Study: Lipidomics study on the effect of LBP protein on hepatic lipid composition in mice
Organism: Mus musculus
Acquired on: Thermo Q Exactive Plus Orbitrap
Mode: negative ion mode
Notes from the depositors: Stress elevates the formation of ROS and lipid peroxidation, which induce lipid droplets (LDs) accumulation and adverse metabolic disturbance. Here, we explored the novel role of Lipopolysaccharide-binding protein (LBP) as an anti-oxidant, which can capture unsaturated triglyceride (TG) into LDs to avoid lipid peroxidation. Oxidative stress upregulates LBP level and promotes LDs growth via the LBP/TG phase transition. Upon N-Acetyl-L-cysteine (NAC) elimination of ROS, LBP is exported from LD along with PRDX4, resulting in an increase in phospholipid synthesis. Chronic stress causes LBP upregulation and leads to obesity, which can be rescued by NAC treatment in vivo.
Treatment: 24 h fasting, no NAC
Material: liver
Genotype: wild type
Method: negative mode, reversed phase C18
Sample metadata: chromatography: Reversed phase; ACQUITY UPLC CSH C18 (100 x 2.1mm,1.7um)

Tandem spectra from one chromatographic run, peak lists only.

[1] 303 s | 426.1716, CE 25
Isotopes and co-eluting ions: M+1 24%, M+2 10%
ms2 = [(99.9243,100),(110.9426,24),(115.9196,74),(144.9224,30),(168.0547,21),(205.0091,21),(227.9947,43),(301.2089,24),(381.1714,93)]

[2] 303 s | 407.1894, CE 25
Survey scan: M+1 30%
ms2 = [(79.0769,4),(99.9246,13),(115.9199,9),(116.9275,22),(226.7923,6),(226.8164,9),(301.2222,11),(407.1891,100)]

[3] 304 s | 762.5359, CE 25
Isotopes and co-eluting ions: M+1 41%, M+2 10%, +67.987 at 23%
ms2 = [(372.1393,2),(414.2468,3),(590.4963,3),(698.9258,3),(762.5355,100)]

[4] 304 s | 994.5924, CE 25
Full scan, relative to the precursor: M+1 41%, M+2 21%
ms2 = [(80.0744,36),(110.9359,32),(301.2135,100),(377.1137,33),(451.2408,35)]

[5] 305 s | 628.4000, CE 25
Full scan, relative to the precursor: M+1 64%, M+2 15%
ms2 = [(84.0079,100),(94.8345,82),(95.9506,91),(244.4974,86),(277.1244,99)]

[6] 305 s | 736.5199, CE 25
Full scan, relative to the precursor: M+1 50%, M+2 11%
ms2 = [(184.1260,1),(184.1429,1),(226.9304,2),(289.7350,1),(301.2095,1),(736.5191,100)]

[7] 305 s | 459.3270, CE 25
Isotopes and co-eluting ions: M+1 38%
ms2 = [(89.1119,1),(141.1286,1),(174.9550,4),(230.0887,1),(427.1396,6),(459.3267,100)]

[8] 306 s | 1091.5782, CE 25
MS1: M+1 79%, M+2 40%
ms2 = [(99.9244,6),(100.9328,9),(115.9197,100),(134.0755,5),(158.9746,61),(227.0781,8),(227.1002,7),(301.2310,8),(782.1331,5),(998.6046,6)]

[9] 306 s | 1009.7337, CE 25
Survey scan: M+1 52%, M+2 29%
ms2 = [(144.8988,4),(301.2287,9),(450.8821,4),(465.3405,100),(494.9821,5),(727.9444,5),(909.9990,4)]

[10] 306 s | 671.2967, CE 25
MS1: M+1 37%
ms2 = [(112.9848,10),(126.9041,100),(187.8749,8),(234.7293,8)]

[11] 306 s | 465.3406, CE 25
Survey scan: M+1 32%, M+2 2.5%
ms2 = [(116.3318,1),(465.3408,100)]

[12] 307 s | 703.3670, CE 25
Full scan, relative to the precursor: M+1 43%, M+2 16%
ms2 = [(99.9250,2),(100.9326,9),(115.9197,100),(158.9746,88),(301.2177,3)]

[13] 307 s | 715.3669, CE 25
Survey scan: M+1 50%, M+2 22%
ms2 = [(100.9325,11),(110.9497,5),(115.9196,98),(155.9806,4),(158.9747,100),(229.2692,7),(396.8571,4),(637.1785,4)]

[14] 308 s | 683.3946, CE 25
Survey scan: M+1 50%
ms2 = [(106.1445,6),(112.9846,100),(126.9039,20),(139.0059,18),(455.5461,8)]

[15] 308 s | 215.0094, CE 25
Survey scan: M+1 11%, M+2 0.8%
ms2 = [(214.9605,1),(215.0092,100),(215.0480,1),(215.0579,1),(215.1273,1)]

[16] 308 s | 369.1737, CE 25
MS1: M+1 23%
ms2 = [(99.9245,6),(110.0239,1),(115.9197,6),(116.9275,20),(164.9262,2),(174.9548,1),(228.2908,1),(301.2326,1),(325.1849,1),(339.1615,2),(357.1736,4),(369.1736,100)]

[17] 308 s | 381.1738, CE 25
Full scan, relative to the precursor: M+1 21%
ms2 = [(83.8747,1),(99.9247,9),(100.9243,1),(115.9198,6),(116.9275,22),(117.9348,1),(205.8427,1),(301.2046,1),(301.2357,1),(337.1834,1),(369.1746,4),(381.1736,100)]

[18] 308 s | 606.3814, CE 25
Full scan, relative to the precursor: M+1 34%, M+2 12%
ms2 = [(94.0692,2),(127.8628,2),(157.0285,2),(220.0266,3),(232.1687,2),(277.1222,3),(278.1242,3),(301.2208,5),(357.7535,2),(397.3630,2),(606.3840,100)]

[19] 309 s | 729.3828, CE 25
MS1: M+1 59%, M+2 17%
ms2 = [(99.9244,2),(100.9326,10),(115.9196,96),(116.9276,3),(130.8617,2),(158.9746,100),(259.9980,2),(301.2185,6),(346.3299,2),(550.3911,3)]

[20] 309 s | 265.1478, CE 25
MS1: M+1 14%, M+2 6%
ms2 = [(96.9589,7),(265.1477,100)]

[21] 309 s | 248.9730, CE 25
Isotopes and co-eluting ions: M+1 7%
ms2 = [(112.9845,6),(154.9726,1),(180.9117,1),(248.9728,100)]

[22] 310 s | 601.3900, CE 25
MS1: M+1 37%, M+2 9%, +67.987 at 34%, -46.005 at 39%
ms2 = [(130.0322,8),(146.0823,8),(217.1199,8),(230.1408,6),(259.1089,8),(274.2737,7),(277.1228,100),(295.2639,30),(354.2833,11),(380.4511,6),(465.3400,28),(555.3898,6),(599.6113,7)]

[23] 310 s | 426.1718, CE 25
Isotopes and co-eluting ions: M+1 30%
ms2 = [(99.9243,92),(115.9194,63),(301.1969,30),(301.2371,38),(307.1575,19),(381.1723,100)]

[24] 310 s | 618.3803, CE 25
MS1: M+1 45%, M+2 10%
ms2 = [(256.0571,98),(273.0090,81),(301.2153,89),(371.7682,100)]

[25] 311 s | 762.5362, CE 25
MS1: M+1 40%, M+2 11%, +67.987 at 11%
ms2 = [(110.9422,2),(155.9202,1),(227.0107,2),(227.0325,3),(236.8756,2),(255.2327,2),(301.2246,3),(567.2791,2),(762.5348,100)]

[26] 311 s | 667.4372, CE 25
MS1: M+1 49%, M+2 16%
ms2 = [(100.9323,12),(115.9195,92),(158.9745,100),(301.2180,26),(531.3223,10),(665.8157,10)]

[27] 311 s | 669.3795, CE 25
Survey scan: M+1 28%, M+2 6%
ms2 = [(112.9847,100),(158.9744,5),(226.8320,9),(226.8556,10),(301.2299,10)]

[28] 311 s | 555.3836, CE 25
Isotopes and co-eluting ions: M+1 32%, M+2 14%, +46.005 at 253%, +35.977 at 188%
ms2 = [(109.9457,3),(128.0710,6),(130.0320,12),(146.0813,15),(147.0586,4),(207.1206,3),(217.1186,9),(259.1119,15),(277.1227,100),(295.2636,67),(301.2122,4),(354.2853,4),(365.3143,4),(555.3817,4)]

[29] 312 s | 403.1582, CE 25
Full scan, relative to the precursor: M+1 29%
ms2 = [(89.0663,11),(99.9247,95),(115.9196,44),(116.9275,35),(198.9218,16),(391.1332,13),(403.1563,100)]

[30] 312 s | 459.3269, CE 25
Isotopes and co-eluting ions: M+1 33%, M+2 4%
ms2 = [(102.9224,1),(108.0108,1),(111.1444,1),(174.9547,2),(203.9167,1),(301.2063,1),(301.2391,1),(427.1370,4),(441.4462,1),(459.3268,100)]

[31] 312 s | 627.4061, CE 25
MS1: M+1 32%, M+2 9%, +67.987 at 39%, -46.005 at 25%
ms2 = [(110.9509,7),(146.0816,11),(197.2534,9),(201.7669,8),(277.1221,100),(301.1966,13),(301.2357,19),(321.2793,32)]

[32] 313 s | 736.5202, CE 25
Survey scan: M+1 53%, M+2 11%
ms2 = [(110.9445,3),(230.7662,3),(244.1708,2),(307.9074,3),(476.2338,3),(482.7737,2),(533.9966,2),(736.5190,100)]

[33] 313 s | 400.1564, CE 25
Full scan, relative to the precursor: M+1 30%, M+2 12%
ms2 = [(99.9247,74),(115.9195,85),(116.9274,19),(129.0321,19),(135.0643,18),(191.1386,20),(301.2131,38),(355.1555,100),(364.1723,37)]

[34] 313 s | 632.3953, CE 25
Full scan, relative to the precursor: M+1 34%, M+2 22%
ms2 = [(92.6206,87),(94.5035,100),(95.5883,84),(126.2373,88)]

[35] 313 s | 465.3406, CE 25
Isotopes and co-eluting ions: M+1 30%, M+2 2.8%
ms2 = [(116.3320,1),(301.2135,1),(465.3406,100)]

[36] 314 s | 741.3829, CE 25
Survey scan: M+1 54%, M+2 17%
ms2 = [(99.9246,3),(100.9325,8),(115.9196,100),(158.9745,97),(167.8245,2),(229.9159,2),(263.7139,2)]

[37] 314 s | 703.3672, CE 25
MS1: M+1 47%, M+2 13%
ms2 = [(100.9325,7),(115.9196,100),(158.9747,86),(169.1781,6),(301.2292,17),(643.8438,6)]

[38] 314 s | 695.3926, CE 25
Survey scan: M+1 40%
ms2 = [(94.9182,4),(110.9436,4),(112.9845,100),(227.1895,10),(301.2286,9),(301.9987,5)]

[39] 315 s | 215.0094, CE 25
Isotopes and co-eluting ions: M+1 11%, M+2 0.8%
ms2 = [(214.9598,1),(215.0093,100),(215.0481,1),(215.0575,1),(215.1272,1)]

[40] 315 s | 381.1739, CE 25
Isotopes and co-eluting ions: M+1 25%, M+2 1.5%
ms2 = [(97.9915,1),(99.9248,11),(115.9196,9),(116.9276,24),(157.9176,1),(277.1416,1),(319.1724,1),(337.1845,2),(351.1654,2),(369.1735,4),(381.1737,100)]

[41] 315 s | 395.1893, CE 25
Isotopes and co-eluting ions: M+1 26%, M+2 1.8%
ms2 = [(99.9246,7),(115.9194,6),(116.9275,20),(146.9376,2),(174.9554,4),(190.9274,2),(301.2390,3),(351.1988,2),(352.9458,1),(365.1808,1),(383.1910,3),(395.1902,100)]

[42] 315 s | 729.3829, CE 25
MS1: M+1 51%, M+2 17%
ms2 = [(100.9322,9),(115.9197,100),(158.9748,82),(301.2181,12),(434.5078,6),(446.9022,5),(610.0078,6),(656.5282,5),(683.4836,7)]

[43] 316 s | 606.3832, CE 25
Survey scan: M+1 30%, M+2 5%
ms2 = [(107.9035,3),(168.0523,3),(220.0272,3),(229.2585,4),(301.2108,5),(358.9510,3),(606.3835,100)]

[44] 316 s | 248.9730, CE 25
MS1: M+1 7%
ms2 = [(112.9845,6),(154.9726,1),(180.9112,1),(248.9727,100)]

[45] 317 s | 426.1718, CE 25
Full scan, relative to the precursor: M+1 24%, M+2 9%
ms2 = [(77.9022,20),(81.9478,23),(98.1348,20),(99.9247,45),(109.1277,20),(115.9199,94),(136.1284,20),(144.9227,29),(162.9268,22),(169.8632,19),(287.3222,24),(301.2045,34),(301.2367,30),(326.6942,23),(369.2382,32),(381.1738,100),(407.0521,20)]

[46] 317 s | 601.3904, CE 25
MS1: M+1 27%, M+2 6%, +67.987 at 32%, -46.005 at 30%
ms2 = [(196.9377,21),(227.7359,43),(277.1217,100),(392.2117,19),(411.4947,18),(465.3400,62),(492.2138,20),(571.9440,21)]

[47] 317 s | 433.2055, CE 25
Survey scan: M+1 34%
ms2 = [(94.9429,7),(99.9247,36),(115.9196,18),(116.9277,27),(301.2104,11),(367.6745,7),(371.9927,8),(401.1219,11),(433.2035,100)]

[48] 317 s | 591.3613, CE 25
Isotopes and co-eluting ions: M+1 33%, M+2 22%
ms2 = [(80.7248,43),(84.3831,37),(95.4012,38),(228.5237,82),(234.7164,54),(277.1227,100),(304.8090,44)]

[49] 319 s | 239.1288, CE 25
ms2 = [(102.9559,83),(129.9664,26),(131.1467,26),(154.0616,30),(182.8151,26),(195.1388,100),(239.1294,88)]

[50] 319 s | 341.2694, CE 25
ms2 = [(75.0075,100),(115.9193,22),(217.1101,19),(222.8419,31),(239.0415,45),(281.0882,34),(283.2647,39),(297.2438,57)]

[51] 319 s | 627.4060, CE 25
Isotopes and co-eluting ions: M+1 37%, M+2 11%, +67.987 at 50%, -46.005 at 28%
ms2 = [(168.0480,19),(182.8447,13),(194.8142,13),(277.1223,100),(301.2176,25),(321.2810,22)]
